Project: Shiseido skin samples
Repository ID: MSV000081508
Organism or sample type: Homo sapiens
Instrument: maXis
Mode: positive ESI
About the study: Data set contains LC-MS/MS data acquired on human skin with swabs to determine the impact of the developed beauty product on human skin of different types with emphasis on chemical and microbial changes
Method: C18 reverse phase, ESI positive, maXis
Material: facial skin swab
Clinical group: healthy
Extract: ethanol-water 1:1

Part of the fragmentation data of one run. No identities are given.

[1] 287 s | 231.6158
               m/z relative abundance
=====================================
          216.0620                100
          131.9760                 88
           97.9912                 81
          210.2294                 81
          109.0634                 74
          187.0725                 74
          156.0879                 55
          185.0888                 43

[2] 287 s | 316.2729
               m/z relative abundance
=====================================
          280.2621                100
          298.2723                 25
          281.2668                 18
          250.2523                 18
          278.2484                  5
          214.2150                  5
          197.1871                  5
          260.2363                  4
          262.2539                  3
          279.2511                  2

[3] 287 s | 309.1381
               m/z relative abundance
=====================================
          235.0751                100
          162.0667                 36
          161.0614                 29
          133.0656                 21
          189.0891                 20
          185.0982                 20
          137.0567                 18
          175.0724                 18
          267.1055                 16
          229.0875                 16
          121.0651                 14
          107.0463                 14
          296.9228                 13
          255.1090                 13
          179.0692                 13
          145.0691                 12
          252.0736                 12
          159.0805                 12

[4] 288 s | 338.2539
               m/z relative abundance
=====================================
          281.8824                100
          321.1773                 94
          308.9281                 81
          302.2385                 73
          279.2388                 68
          268.0275                 66
          294.8815                 63
           87.0492                 62
          264.8385                 61
          326.0084                 53
          336.3065                 53
          230.9250                 40
          336.7443                 27
          256.1864                 22
          309.9217                 17
          302.8769                 13

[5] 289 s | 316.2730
               m/z relative abundance
=====================================
          280.2625                100
          298.2738                 23
          281.2643                 18
          250.2523                 15
          197.1892                  7
          278.2466                  5
          262.2510                  5
          299.2763                  4
          260.2367                  4
          214.2146                  4
          263.2385                  3
          251.2527                  2
          279.2498                  2

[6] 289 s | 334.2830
               m/z relative abundance
=====================================
          316.2837                100
          280.2628                 47
          298.2727                 45
          317.2904                 35
          299.2763                 13
          251.2345                  9
          168.0632                  8
          297.2429                  8
          102.0673                  8
          250.2539                  7
          186.9288                  7
          290.8951                  7
          262.2494                  7
          252.8665                  7
           93.0676                  7
          286.1932                  7
          281.2672                  7
          268.2558                  6

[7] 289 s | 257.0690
               m/z relative abundance
=====================================
          214.2588                100
          230.9017                 89
          242.1461                 79
           81.0307                 77
          188.1228                 20

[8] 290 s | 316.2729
               m/z relative abundance
=====================================
          280.2632                100
          298.2742                 21
          281.2654                 21
          250.2516                 20
          278.2462                 11
          299.2754                  6
          197.1895                  6
          262.2502                  5
          260.2357                  4
          251.2532                  3
          282.2669                  3
          263.2342                  3
           95.0855                  2
          249.2374                  2

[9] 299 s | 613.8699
               m/z relative abundance
=====================================
          133.0856                100
           87.0440                 51
          124.0811                 43
          174.0707                 42
          290.6889                 33
          277.0951                 32
          221.1315                 31
           89.0664                 29
          249.8721                 27
          530.7687                 26
          401.3455                 25
          327.2120                 24
          497.8169                 23
          243.1452                 23
          223.1660                 22
          177.1252                 21
          304.2799                 21
          354.1510                 21

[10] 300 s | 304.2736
               m/z relative abundance
=====================================
          268.2626                100
          286.2752                 63
           95.0829                 27
          256.2563                 26
          287.2880                 22
          285.1012                 20
          285.2815                 17
          243.2454                 16
          269.2709                 15
          284.1367                 15
          231.1812                 15
          250.2437                 14
          213.0387                 13
          287.1990                 13
          137.0554                 12
          240.2657                 12
          287.1507                 12
          120.0854                 11

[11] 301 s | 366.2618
               m/z relative abundance
=====================================
          156.0735                100
          110.0684                 73
          364.1897                 55
          364.6981                 42
          145.0200                 35
          259.1208                 33
          364.2337                 30
          332.9052                 30
          348.2551                 27
          339.2035                 24
          328.8797                 22
          342.2594                 21
          181.1362                 19
          329.8887                 18
          279.1151                 14
          229.1074                  7

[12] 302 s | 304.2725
               m/z relative abundance
=====================================
          286.2734                100
          268.2633                 52
          285.2243                 39
          181.0739                 33
          282.2820                 32
          263.1658                 30
          105.0694                 28
          240.2683                 28
          288.1988                 28
          287.2736                 28
          251.2387                 27
          241.2442                 26
          220.0719                 23
          211.0134                 18
          243.2482                 18
          183.0109                  9
          246.2262                  8
          203.1773                  8

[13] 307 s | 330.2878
               m/z relative abundance
=====================================
          294.2785                100
          312.2872                 38
          295.2825                 31
          264.2699                  9
          274.2594                  9
          211.2039                  7
          310.9158                  7
          292.2616                  6
          313.3087                  5
          312.1992                  5
          175.1159                  5
          103.0757                  4
          289.9146                  4
          123.1143                  4
          173.1204                  4
          228.2542                  4
          203.0591                  4
          168.1384                  4

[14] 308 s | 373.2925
               m/z relative abundance
=====================================
          254.2473                100
          255.2509                 13

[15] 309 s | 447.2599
               m/z relative abundance
=====================================
          117.0907                100
          103.0760                 82
          147.1000                 76
          444.7647                 74
          131.1059                 62
          445.2962                 39
          176.1256                 36
          227.1249                 35
          161.1188                 35
          158.0916                 34
          275.3389                 33
          107.0717                 32
          316.8292                 31
          231.1338                 30
          444.2784                 30
          315.1975                 29
          262.9108                 28
          217.1429                 28

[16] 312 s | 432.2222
               m/z relative abundance
=====================================
          119.0843                100
          415.2125                 78
          135.0795                 32
          367.1441                 25
          416.2180                 22
          103.0753                 17
          281.1362                 17
          367.6527                 16
          147.1004                 13
          300.1087                 13
          233.0714                 12
          107.0849                 10
          166.0368                  8
          144.0241                  8
          133.0853                  7
          119.1129                  6
          129.0532                  6
          180.1044                  6

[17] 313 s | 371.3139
               m/z relative abundance
=====================================
          268.2626                100
          269.2657                 17

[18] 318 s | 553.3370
               m/z relative abundance
=====================================
          103.0751                100
          117.0903                 99
          147.1003                 54
          177.1113                 39
          133.0847                 37
          161.1155                 35
          131.1052                 28
           89.0583                 21
          175.1286                 21
          191.1252                 16
          235.1531                 15
          205.1424                 15
          249.1676                 12
          118.0893                 10
          551.3116                 10
          551.8019                 10
          173.1151                  9
          165.0981                  9

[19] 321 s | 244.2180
               m/z relative abundance
=====================================
          227.1949                100
          109.0948                 95
           95.0852                 52
          228.1975                 52
          183.1687                 46
          222.7557                 11

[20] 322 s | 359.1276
               m/z relative abundance
=====================================
          341.1305                100
          190.9524                 19
          305.1069                 13
          342.1309                 10
          136.9201                  9
          172.9398                  9
          208.9661                  9
          323.1194                  8
          306.1140                  7
          225.1483                  6
          243.1587                  5
          192.9511                  5
          341.2661                  4
          255.2314                  3
          312.9001                  3
          343.1253                  3
          323.2506                  3
          347.0786                  3

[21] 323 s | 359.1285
               m/z relative abundance
=====================================
          341.1296                100
          190.9513                 19
          323.1143                 17
          172.9447                 17
          305.1098                 13
          208.9662                 13
          342.1270                 11
          154.9295                 10
          343.1171                  8
          343.1653                  7
          341.2567                  7
          210.8549                  6
          357.1862                  5
          313.2049                  5
          145.0503                  4
          262.8890                  4
          323.2735                  4
          326.8781                  4

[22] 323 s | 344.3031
               m/z relative abundance
=====================================
          308.2962                100
          326.3076                 31
          306.2725                 22
          310.3075                 21
          288.2701                 17
          309.2918                 16
          207.0521                 15
          192.8815                 15
          291.2948                 15
          293.2121                 15
          210.9605                 14
          175.9851                 13
          308.8944                 13
          276.2684                 13
          225.2299                 12
          163.0716                 12
          327.2991                 12
          342.3736                 12

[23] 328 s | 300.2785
               m/z relative abundance
=====================================
          282.2784                100
          283.2816                 17
          264.2679                  4
          252.2670                  4

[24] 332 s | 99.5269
               m/z relative abundance
=====================================
           88.0216                100
           97.0264                 35
           89.9393                 22

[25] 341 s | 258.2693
               m/z relative abundance
=====================================
           97.0968                100
          167.0665                 59
          234.9478                 51
          250.9305                 49
          133.0622                 32
          185.0967                 16

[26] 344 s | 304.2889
               m/z relative abundance
=====================================
          212.2368                100
           91.0528                 38
          213.2416                 37
          265.0260                 13
          243.1208                 12
          193.1444                 11
          291.2531                 10
          223.2016                  9
          246.1459                  9
          137.9657                  7
          269.2020                  7
          292.0825                  7
          218.1272                  7
          259.1241                  5
          285.2751                  5

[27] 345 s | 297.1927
               m/z relative abundance
=====================================
          263.2458                100
          295.1838                 72
          295.2250                 70
          191.1045                 44
          217.0373                 41
          245.0732                 41
          233.8925                 37
          280.2661                 32
          239.2349                 16
          147.8197                 12

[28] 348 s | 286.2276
               m/z relative abundance
=====================================
          104.0694                100
          268.2278                 24
          105.0734                 11
          253.2151                  4
          269.2771                  4
          223.0573                  3
           95.0829                  3
          225.2479                  3
          269.2292                  3
          215.2250                  3
          212.9201                  3
          277.2000                  3
          249.2295                  3
          185.1919                  3
          270.1799                  3
          270.2313                  2
          213.0598                  2

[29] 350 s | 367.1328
               m/z relative abundance
=====================================
          287.1899                100
          261.1700                 45
          257.1446                 42
          217.1680                 32
          243.1560                 31
          347.0178                 28
          277.1811                 27
          305.2036                 26
          256.8080                 25
          333.1566                 25
          365.2303                 25
          219.1530                 25
          211.2485                 23
          330.2803                 23
          279.1958                 22
          241.1702                 21
          317.8319                 19
          365.1379                 19

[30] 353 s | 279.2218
               m/z relative abundance
=====================================
          137.1291                100
           95.0825                 94
          223.1661                 85
          207.1485                 79
          193.1055                 76
           91.0522                 75
          163.1025                 75
          150.1324                 72
          173.1357                 67
          218.1968                 67
          167.1017                 63
          209.1534                 61
          270.9197                 56
          165.1292                 54
          195.1425                 54
          243.2177                 52
          196.1376                 48
          277.2223                 47

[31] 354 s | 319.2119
               m/z relative abundance
=====================================
          301.2148                100
          296.9812                 34
          317.2101                 28
          290.9102                 24
          301.9280                 23
          223.9250                 21
          308.9194                 18
          300.8977                 18
          233.9297                 18
          266.9474                 15
          308.8939                 15
          245.1951                 14
          273.2014                 14
          294.9048                 14
          274.9471                 11
          316.2986                  9
          302.2095                  8
          273.1502                  7

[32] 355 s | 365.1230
               m/z relative abundance
=====================================
          103.0729                100
          329.8741                 95
          267.9566                 86
          209.0756                 82
          363.1169                 72
          327.2463                 70
          357.7126                 70
          340.9084                 50
          330.0510                 45
          363.2094                 44
          254.1464                 43
          280.0938                 31
          329.7631                 28
          109.0978                 21
          205.2460                 20
          323.1262                 19

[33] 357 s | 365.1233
               m/z relative abundance
=====================================
          267.2281                100
          327.1789                 76
          347.2279                 65
          311.1898                 61
          239.9371                 59
          250.1534                 53
          287.2654                 52
          270.8698                 51
          345.2592                 47
          319.2262                 44
           75.0604                 40
          328.1628                 40
          323.1881                 38
          278.1610                 37
          363.2064                 31
          270.8265                 29
          361.6965                 28
          341.0434                 13

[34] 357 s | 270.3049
               m/z relative abundance
=====================================
          235.2082                100
          139.1189                 57
          217.1926                 54
          218.2027                 53
          137.1310                 44
          185.1643                 35
          151.1142                 29
          169.1612                 22

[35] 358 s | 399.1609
               m/z relative abundance
=====================================
          381.1599                100
          301.2023                 37
          243.1631                 17
          319.2170                 16
          363.1504                 13
          283.1910                 12
          259.1528                 10
          382.1689                 10
          329.1990                  8
          302.2081                  8
          257.1423                  7
          142.9363                  7
          225.1524                  6
          261.1734                  6
          299.1819                  6
          227.0954                  5
          381.3232                  5
          382.3514                  5

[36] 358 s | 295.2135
               m/z relative abundance
=====================================
          255.2319                100
          293.2065                 98
          189.1117                 45
          197.0463                 38
          238.2223                 37
          249.2267                 27
          261.2191                 27
          222.7782                  9

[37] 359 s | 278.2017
               m/z relative abundance
=====================================
          173.1292                100
           95.0866                 99
          213.9212                 85
          123.1165                 82
          219.0510                 82
          273.1451                 82
          241.1418                 74
          221.1171                 40
          262.1062                 38

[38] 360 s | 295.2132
               m/z relative abundance
=====================================
          293.1977                100
          293.2528                 84
          181.1237                 70
          139.1139                 65
          194.9123                 64
          237.2382                 62
          277.1774                 57
          163.1120                 54
          100.0741                 47
          279.2333                 36
          192.8735                 35
          266.9450                 25

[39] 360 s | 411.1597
               m/z relative abundance
=====================================
          225.1529                100
          393.1668                 44
          331.2219                 41
          332.2172                 30
          259.1530                 27
          363.1716                 26
          233.1712                 24
          251.0906                 24
           99.1180                 24
          392.2361                 22
           84.0780                 21
          239.2521                 21
          332.1577                 17
          248.9865                 17
          409.2653                 17
          280.2634                 16
          103.0708                 16
          394.1679                 16

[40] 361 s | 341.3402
               m/z relative abundance
=====================================
          296.2952                100
          297.2890                 12
          227.2447                  8
          245.2386                  8
           99.1130                  8
          298.2957                  6
          304.9000                  5
          280.3087                  5
          103.1229                  4
          262.2745                  4
          339.3347                  4
          169.2020                  4
          105.0689                  4
          339.2111                  4
          245.2606                  3
          331.2161                  3
          197.1143                  2

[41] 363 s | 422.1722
               m/z relative abundance
=====================================
          399.1752                100
          301.2076                 82
          322.3053                 63
          341.2672                 44
          381.1518                 39
          400.1665                 35
          289.1628                 27
          393.8667                 27
          317.1750                 24
          366.4415                 24
          366.8757                 24
          117.0906                 24
          375.2911                 21
          167.0760                 20
          342.2740                 20
          152.0670                 20
          132.9563                 18
          383.1643                 18

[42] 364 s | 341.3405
               m/z relative abundance
=====================================
          163.0737                100
          296.2957                 79
          164.0751                 12
          297.2955                  8
          301.1744                  8
          320.7169                  6
          105.0310                  6
          106.0332                  5
           87.1019                  5
          164.9754                  4
          325.1869                  4
          130.9988                  4
          177.0150                  4
          265.2600                  4
          298.2906                  4
          323.2305                  3
          221.0297                  3

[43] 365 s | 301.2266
               m/z relative abundance
=====================================
          209.1900                100
          191.1787                 81
          283.2258                 37
          121.0995                 18
          227.1990                 16
          109.1003                 16
          123.1142                 15
          210.1948                 15
          135.1132                 14
          284.2299                 13
          192.1840                 11
          149.1396                 10
          111.1143                  8
          153.1268                  6
          211.1998                  6
          111.0767                  6
          115.0726                  6
          158.1182                  5

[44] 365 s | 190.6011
               m/z relative abundance
=====================================
          188.1037                100
          167.0212                 96
          179.1010                 95
          130.9991                 79
          149.0121                 41
          111.0823                 36
          188.0716                 34
          103.0232                 33
          184.0913                 30
           97.0649                 30
          170.0920                 28
          170.9605                 24
          172.9961                 21
          150.1080                 17
          167.9403                 17
          113.0917                  9
          135.1118                  9

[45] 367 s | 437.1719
               m/z relative abundance
=====================================
          419.1727                100
          243.1646                 82
          331.2142                 71
          375.2438                 66
          341.2676                 57
          420.1812                 36
          421.2235                 30
          357.2386                 29
          117.0888                 25
          269.1738                 25
          421.1588                 24
          225.1539                 23
          259.0033                 19
          203.1137                 19
          241.1454                 18
          261.1677                 17
          365.1422                 17
          435.1474                 17

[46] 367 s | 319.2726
               m/z relative abundance
=====================================
          317.2055                100
          151.0970                 21
          244.0893                  6
          152.1042                  5
          301.2731                  4
          217.1684                  4
           89.0580                  4
          209.2040                  4
          105.0678                  4
          106.0258                  3
          208.2027                  3
          301.0075                  3
          177.9660                  2
          120.9557                  2
          315.2875                  2

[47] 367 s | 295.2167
               m/z relative abundance
=====================================
          277.2158                100
          278.2161                 14
          259.2066                  7
          151.1120                  6
          147.1164                  5
          163.1470                  5
          179.1439                  5
          123.1146                  5
          153.0916                  4
          109.0614                  4
           93.0711                  4
           96.0918                  4
          106.0716                  4
          109.0993                  4
          249.2218                  4
          181.1292                  3
          137.0985                  3
          223.1459                  3

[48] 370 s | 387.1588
               m/z relative abundance
=====================================
          369.1622                100
          385.2991                 15
          370.1680                 14
          351.1487                 12
          190.9501                 10
          172.9475                  9
          371.1534                  9
          154.9238                  8
          368.9267                  8
          208.9637                  8
          127.0739                  7
          333.1415                  7
          135.0458                  6
          371.1868                  6
          288.9551                  5
          369.2467                  5
          165.0224                  5
          197.0573                  4

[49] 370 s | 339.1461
               m/z relative abundance
=====================================
          296.2892                100
          142.9348                 51
          337.0996                 45
          263.8737                 40
          144.9394                 36
          160.9471                 33
          323.2219                 24
          143.9545                 18
          298.6876                 11
          328.8458                  9
          323.9716                  8
          192.2124                  7
          254.9707                  4

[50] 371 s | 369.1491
               m/z relative abundance
=====================================
          190.9536                100
          208.9619                 43
          172.9406                 38
          334.1431                 36
          352.3381                 27
          333.1399                 26
           95.0222                 24
          136.9227                 23
          156.9306                 21
          350.0870                 20
          351.1595                 19
          154.9271                 19
          327.9148                 18
          367.2415                 16
          354.1365                 15
          346.2076                 15
          358.6767                 14
          367.3509                 13

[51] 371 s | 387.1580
               m/z relative abundance
=====================================
          369.1603                100
          351.1496                 37
          370.1615                 21
          190.9550                 18
          136.9209                 15
          371.1486                 15
          375.2027                 11
          352.1515                 11
          172.9421                 10
          344.8744                 10
          329.2094                 10
          353.2751                  9
          290.8494                  9
          251.2406                  9
          333.1365                  9
          317.2110                  9
          251.0807                  8
          355.0410                  8

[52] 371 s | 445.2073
               m/z relative abundance
=====================================
          333.0970                100
          363.3100                 78
          202.9617                 72
          220.9729                 68
          315.0866                 28
          334.1074                 21
          364.3204                 19
          329.1968                 16
           89.0601                 15
          195.1206                 15
          351.1891                 13
          427.3682                 11
          443.2295                 10
          347.0807                 10
          203.0198                 10
          134.0857                 10
          257.2392                 10
          125.0936                  9

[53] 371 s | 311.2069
               m/z relative abundance
=====================================
          127.0762                100
          113.0613                 92
          293.9046                 91
          309.2445                 77
          240.8874                 73
          276.8758                 73
          294.9081                 67
          256.8672                 63
          268.2574                 63
          309.1647                 62
          200.8850                 50
          154.0459                 45
          309.1319                 36
          226.2156                 20

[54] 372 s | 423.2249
               m/z relative abundance
=====================================
          198.9896                100
          113.1313                 16
          180.9790                 15
           99.0053                  7
          117.0171                  7
          217.0005                  7
          200.9899                  5
          152.9841                  4
          108.0851                  4
          266.8969                  3
          311.1180                  3
          224.9180                  3
           87.0429                  3
          263.1956                  3
          101.0234                  3
          244.9168                  3
          198.9604                  3
          303.9666                  3

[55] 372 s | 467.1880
               m/z relative abundance
=====================================
          355.0769                100
          198.9646                 70
          311.0883                 47
          242.9603                 42
          464.2515                 16
          378.8835                 16
          385.2839                 15
          285.1167                 13
          356.1082                 12
          346.8892                 12
          115.0739                 12
          460.1776                 11
          446.2708                 11
          450.2702                 11
          399.2748                 11
          224.9420                 11
          226.9827                 11
          430.2502                 10

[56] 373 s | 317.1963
               m/z relative abundance
=====================================
          315.1735                100
          294.0601                 90
          227.1018                 82
          165.1261                 64
          202.9107                 60
          188.0658                 46
          228.1226                 45
          172.8920                 28
          302.2136                 14

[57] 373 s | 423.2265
               m/z relative abundance
=====================================
          198.9895                100
          113.1310                 25
          180.9810                 19
           99.0059                 11
          217.0019                  8
          114.1362                  6
          266.9213                  4
          200.9859                  3
          199.0380                  3
          199.9986                  3
          309.0923                  2
          117.0165                  2
          363.2083                  2
          227.1965                  2
          421.2436                  2

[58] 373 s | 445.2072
               m/z relative abundance
=====================================
          220.9703                100
          333.0986                 88
          202.9608                 63
          334.1000                 22
          315.0845                 18
          380.8434                  7
          426.3384                  7
          222.9686                  6
          129.0572                  6
          221.0265                  6
          316.0864                  6
          194.1229                  5
          239.1487                  5
          443.2209                  5
          238.9829                  5
          443.3067                  5
          240.9782                  5
          330.2060                  5

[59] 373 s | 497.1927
               m/z relative abundance
=====================================
          293.1250                100
          275.1179                 79
          290.9661                 78
          323.0819                 73
          272.9606                 62
          303.1111                 44
          228.9689                 43
          479.1981                 39
          385.0882                 35
          294.1296                 34
          257.1012                 34
          321.1264                 33
          239.1013                 29
          205.1138                 26
          259.1444                 26
          210.9554                 25
          306.0745                 23
          403.0907                 22

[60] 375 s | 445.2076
               m/z relative abundance
=====================================
          333.0955                100
          220.9717                 99
          202.9634                 59
          443.3009                 13
          334.1019                 12
          117.0868                 12
          315.0809                 11
          221.9773                  9
          442.7447                  8
          424.0827                  8
          272.9142                  7
          443.1838                  6
          289.1040                  6
          324.7465                  6
          261.1025                  6
          327.1238                  5
          335.1063                  5
          255.2327                  5
